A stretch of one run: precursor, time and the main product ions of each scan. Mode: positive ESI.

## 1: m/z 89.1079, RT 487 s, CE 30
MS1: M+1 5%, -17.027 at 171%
70.0659 1
72.0451 1
72.0815 100
73.0848 6

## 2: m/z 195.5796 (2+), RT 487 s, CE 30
72.0815 100
90.9675 13
110.0715 21
118.9621 14
122.9392 14
123.0111 31
147.0586 13
148.0391 53
150.0549 18
172.5767 35
194.0446 53
194.0558 34
197.0919 21
197.1282 39

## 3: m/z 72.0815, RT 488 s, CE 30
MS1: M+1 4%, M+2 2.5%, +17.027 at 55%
55.0551 8
57.0582 2
70.0659 3
72.0815 100

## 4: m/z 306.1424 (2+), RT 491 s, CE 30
55.0551 6
70.0658 16
72.0815 100
84.0813 6
86.0969 7
110.0715 11
116.0708 6
132.0113 5
146.0269 15
156.0766 30
304.1497 19
340.1606 6
397.1824 7
512.2087 6

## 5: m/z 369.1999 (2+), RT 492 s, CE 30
70.0659 59
84.0449 20
86.0969 15
104.0709 14
110.0715 36
116.0708 100
129.1022 16
132.0113 19
156.0766 17
167.0814 20
211.1075 19
265.0577 20
279.0100 16
371.2039 26

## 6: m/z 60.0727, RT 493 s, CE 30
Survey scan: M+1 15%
53.0031 5
57.9881 2
58.0660 100
60.0726 42

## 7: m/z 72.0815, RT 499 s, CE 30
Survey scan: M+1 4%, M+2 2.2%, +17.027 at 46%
55.0551 11
57.0582 2
70.0659 3
72.0815 100

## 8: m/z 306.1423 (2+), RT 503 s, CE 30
70.0659 12
72.0815 100
110.0715 8
117.0644 23
132.0114 15
136.0636 12
146.0269 8
147.0763 8
149.0669 11
156.0767 28
234.1097 11
288.1412 23
304.1499 18
512.2095 8

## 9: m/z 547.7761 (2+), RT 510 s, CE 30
84.0449 18
86.0970 100
102.0553 20
110.0715 34
116.0708 87
129.1023 21
177.0434 38
217.0818 67
229.0970 18
235.1187 18
245.0766 100
253.1292 29
494.2724 23
609.3351 18

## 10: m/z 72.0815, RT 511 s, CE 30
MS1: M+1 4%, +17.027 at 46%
55.0551 8
57.0582 2
70.0659 2
72.0815 100

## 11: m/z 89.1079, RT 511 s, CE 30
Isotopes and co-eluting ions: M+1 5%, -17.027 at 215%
58.0660 4
70.0659 2
72.0815 100
73.0848 5

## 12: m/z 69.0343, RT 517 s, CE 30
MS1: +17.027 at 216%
53.0031 6
67.0424 3
67.0550 1
69.0342 100

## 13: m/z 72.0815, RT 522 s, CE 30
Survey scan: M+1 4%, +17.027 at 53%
55.0187 1
55.0551 7
57.0582 1
70.0659 3
72.0815 100

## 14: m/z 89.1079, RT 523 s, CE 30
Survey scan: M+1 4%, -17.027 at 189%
58.0660 6
70.0659 2
72.0815 100
73.0848 5

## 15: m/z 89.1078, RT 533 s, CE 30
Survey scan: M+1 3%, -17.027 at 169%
72.0815 100
73.0848 5

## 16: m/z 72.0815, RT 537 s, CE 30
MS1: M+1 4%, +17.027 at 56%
55.0551 3
57.0582 1
72.0815 100

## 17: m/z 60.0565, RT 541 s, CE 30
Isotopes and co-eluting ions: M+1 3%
58.0660 2
60.0565 100

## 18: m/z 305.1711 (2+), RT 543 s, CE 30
70.0659 40
84.0813 27
88.0398 23
90.0554 15
110.0715 22
116.0708 71
129.1022 25
130.0862 15
147.1126 19
152.9911 100
160.0425 25
212.0949 20
260.9995 25
289.1390 15

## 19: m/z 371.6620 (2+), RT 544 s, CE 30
70.0659 28
84.0813 19
110.0716 72
113.0712 21
116.0708 14
129.1023 20
139.0863 13
156.0767 75
167.0813 20
181.0969 15
209.0922 38
353.1938 16
355.1612 22
373.1829 100

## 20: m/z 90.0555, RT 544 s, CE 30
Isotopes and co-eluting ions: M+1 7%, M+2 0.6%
72.0815 100
73.0849 4
90.0555 15

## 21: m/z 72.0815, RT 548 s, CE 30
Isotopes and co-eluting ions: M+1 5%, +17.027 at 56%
55.0551 4
57.0582 1
70.0659 1
72.0815 100

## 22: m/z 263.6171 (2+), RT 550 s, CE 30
84.0444 48
100.0754 18
105.0008 12
130.0499 39
146.0269 68
170.9845 22
178.0934 23
214.9942 13
215.9981 54
216.9899 100
218.0136 12
219.0055 30
262.0028 86
395.1776 18

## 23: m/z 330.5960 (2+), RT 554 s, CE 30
70.0659 100
72.0815 39
84.0450 61
84.0813 32
86.0970 24
116.0708 38
129.1023 57
130.0499 79
136.0755 24
168.9446 45
240.9654 49
249.0899 63
257.1967 38
357.1946 30

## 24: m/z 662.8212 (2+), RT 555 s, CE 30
101.0713 15
110.0715 63
116.0708 58
129.1023 27
140.0705 20
168.0654 18
185.0919 14
203.1024 100
217.0819 18
231.0973 39
235.1188 22
245.0766 23
253.1293 22
494.2711 14

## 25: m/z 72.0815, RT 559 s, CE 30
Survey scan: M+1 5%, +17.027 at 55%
55.0551 4
57.0582 1
70.0659 1
72.0815 100

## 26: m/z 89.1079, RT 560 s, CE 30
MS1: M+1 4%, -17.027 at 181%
72.0815 100
73.0848 5
89.1078 1

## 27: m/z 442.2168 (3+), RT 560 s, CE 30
101.0713 30
102.0553 41
110.0715 81
116.0708 100
129.1023 33
140.0705 46
168.0654 26
203.1024 73
212.0950 39
217.0817 27
244.1891 66
245.0766 47
253.1292 26
257.1968 40

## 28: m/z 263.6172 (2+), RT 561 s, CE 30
55.0187 14
84.0449 72
100.0219 11
105.0007 12
114.0915 12
130.0499 54
146.0269 100
178.0934 30
201.0963 14
215.9981 19
216.9899 44
242.1859 14
262.0029 27
395.1774 25

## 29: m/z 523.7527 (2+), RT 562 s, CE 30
84.0813 20
86.0969 24
129.1023 14
133.0608 13
188.1756 32
217.1180 100
218.1217 10
244.0925 12
265.0671 27
359.1188 9
395.1776 56
396.1805 12
506.2095 11
717.3049 9

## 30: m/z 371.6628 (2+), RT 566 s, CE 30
70.0659 40
84.0813 54
89.0423 19
110.0716 63
129.1022 24
151.0697 26
156.0767 100
167.0815 24
169.0800 28
209.0919 22
255.1082 26
328.1971 33
373.1713 25
373.2200 38

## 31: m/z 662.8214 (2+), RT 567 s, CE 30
110.0715 40
116.0708 51
140.0706 20
168.0655 14
185.0920 16
203.1024 100
217.0817 15
231.0973 43
235.1186 26
245.0766 36
253.1292 29
346.1238 18
494.2710 16
609.3359 14

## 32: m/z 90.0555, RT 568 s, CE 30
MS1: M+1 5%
61.0292 1
72.0452 12
72.0815 100
73.0849 5
90.0555 14

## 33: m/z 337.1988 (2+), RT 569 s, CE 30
70.0658 11
72.0815 8
84.0813 18
89.0423 14
90.0554 17
120.0115 9
126.0663 6
129.1024 8
184.9632 12
192.0321 11
203.0483 7
279.6855 45
280.1872 16
337.1989 100

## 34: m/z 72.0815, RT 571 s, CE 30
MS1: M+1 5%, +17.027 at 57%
55.0551 4
57.0582 1
70.0658 1
72.0815 100

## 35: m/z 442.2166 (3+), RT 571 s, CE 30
101.0713 35
102.0553 45
110.0715 55
116.0708 100
129.1022 23
140.0705 50
168.0654 26
203.1024 85
217.0817 33
231.0974 21
235.1186 21
245.0766 53
253.1291 26
398.1352 83

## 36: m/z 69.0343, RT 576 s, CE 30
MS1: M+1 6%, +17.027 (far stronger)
53.0031 32
53.0395 1
53.9983 1
54.0065 1
55.0187 1
55.0425 1
67.0424 1
67.0550 1
69.0343 100

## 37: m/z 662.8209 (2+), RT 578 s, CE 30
110.0715 29
116.0708 43
140.0706 20
168.0654 20
185.0921 14
203.1025 100
217.0818 20
231.0974 35
235.1187 22
245.0767 31
253.1293 26
494.2714 21
605.3038 14
609.3353 16

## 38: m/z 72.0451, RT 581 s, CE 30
55.0551 100
57.0582 18
70.0659 19

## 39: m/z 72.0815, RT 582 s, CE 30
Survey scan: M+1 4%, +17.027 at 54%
55.0551 5
57.0582 1
70.0659 1
72.0815 100

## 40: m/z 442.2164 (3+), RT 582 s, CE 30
101.0704 8
102.0543 9
110.0705 9
116.0698 20
140.0695 10
170.0423 10
203.1025 22
217.0816 8
245.0766 15
253.1294 7
269.1097 19
364.1472 15
398.1353 100
399.1383 21

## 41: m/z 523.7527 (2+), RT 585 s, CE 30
84.0813 6
86.0969 10
104.0709 22
118.0864 5
129.1023 7
133.0608 12
146.0269 38
148.0603 14
217.1181 45
245.0952 100
246.0987 11
247.0903 5
273.0900 48
274.0933 6

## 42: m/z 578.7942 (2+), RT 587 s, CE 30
84.0813 9
86.0969 19
89.1078 9
101.0600 6
118.0864 18
129.1023 12
160.0715 7
199.1078 7
217.1181 100
218.1217 14
337.1506 8
469.2036 10
597.2978 7
940.4703 9

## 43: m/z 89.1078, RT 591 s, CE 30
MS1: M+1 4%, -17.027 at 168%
72.0451 2
72.0815 100
73.0848 5

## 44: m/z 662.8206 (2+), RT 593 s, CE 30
110.0716 26
116.0708 33
129.1023 21
203.1025 74
217.0821 17
217.1183 24
225.1597 21
231.0974 29
242.1861 100
243.1899 25
244.1652 56
245.0770 22
245.0950 23
495.2650 19

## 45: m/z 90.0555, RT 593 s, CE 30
72.0815 100
73.0848 6
90.0554 1

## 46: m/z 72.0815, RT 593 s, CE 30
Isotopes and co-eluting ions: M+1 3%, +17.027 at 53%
55.0551 4
57.0581 1
70.0659 1
72.0815 100

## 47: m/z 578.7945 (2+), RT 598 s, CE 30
84.0813 7
86.0969 14
129.1023 7
199.1075 5
209.0918 5
217.1181 100
218.1217 11
226.1184 6
337.1504 9
354.1767 7
456.7426 6
469.2038 10
597.2979 6
940.4724 8

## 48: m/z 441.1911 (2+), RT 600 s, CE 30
70.0659 18
72.0814 11
84.0813 18
86.0969 100
89.1078 8
116.0708 9
129.1023 14
156.0766 9
183.1128 11
212.0951 15
228.1338 8
398.1354 14
487.2135 22
556.2706 9

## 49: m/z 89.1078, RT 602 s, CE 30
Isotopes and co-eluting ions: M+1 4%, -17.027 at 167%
72.0815 100
73.0848 5

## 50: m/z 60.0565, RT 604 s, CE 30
57.9880 1
58.0660 3
60.0565 100

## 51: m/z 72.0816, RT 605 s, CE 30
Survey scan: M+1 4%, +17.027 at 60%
55.0551 3
57.0582 1
70.0659 1
72.0815 100

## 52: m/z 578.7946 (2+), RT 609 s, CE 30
84.0813 8
86.0970 12
129.1023 7
199.1075 6
209.0919 6
217.1182 100
218.1218 10
226.1185 8
243.1449 6
337.1503 8
354.1767 12
456.7428 5
469.2038 8
940.4748 6

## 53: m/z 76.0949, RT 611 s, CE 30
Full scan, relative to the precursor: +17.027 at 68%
74.0971 100
76.0949 50

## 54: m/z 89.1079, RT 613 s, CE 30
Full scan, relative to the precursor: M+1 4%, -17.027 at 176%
72.0815 100
73.0848 5

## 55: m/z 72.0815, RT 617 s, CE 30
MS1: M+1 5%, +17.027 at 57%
55.0551 4
57.0582 1
70.0659 1
72.0815 100

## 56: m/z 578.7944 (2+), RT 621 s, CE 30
84.0813 14
86.0969 17
89.1078 28
129.1022 14
217.0816 19
217.1182 100
226.1184 13
229.1182 11
244.0933 10
258.1082 16
332.1086 10
354.1424 10
354.1770 13
405.1884 11

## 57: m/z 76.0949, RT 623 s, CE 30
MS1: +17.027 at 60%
74.0971 100
76.0949 51

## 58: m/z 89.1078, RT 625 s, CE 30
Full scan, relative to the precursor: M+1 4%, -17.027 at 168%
72.0815 100
73.0848 5

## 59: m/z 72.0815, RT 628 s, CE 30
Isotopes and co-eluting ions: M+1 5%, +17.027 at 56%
55.0551 3
57.0582 1
70.0659 1
72.0815 100

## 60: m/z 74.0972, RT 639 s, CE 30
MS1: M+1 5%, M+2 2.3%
55.0551 3
56.0503 1
57.0582 1
72.0815 33
74.0971 100

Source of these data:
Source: Mus musculus gut microbiota
Acquired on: Thermo Q Exactive Orbitrap
Run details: dose: 4 g/L; treatment: 13C-cellulose; material: culture medium of fecal microbiota; time: 24 h; method: HILIC positive mode; matrix: Media
Project: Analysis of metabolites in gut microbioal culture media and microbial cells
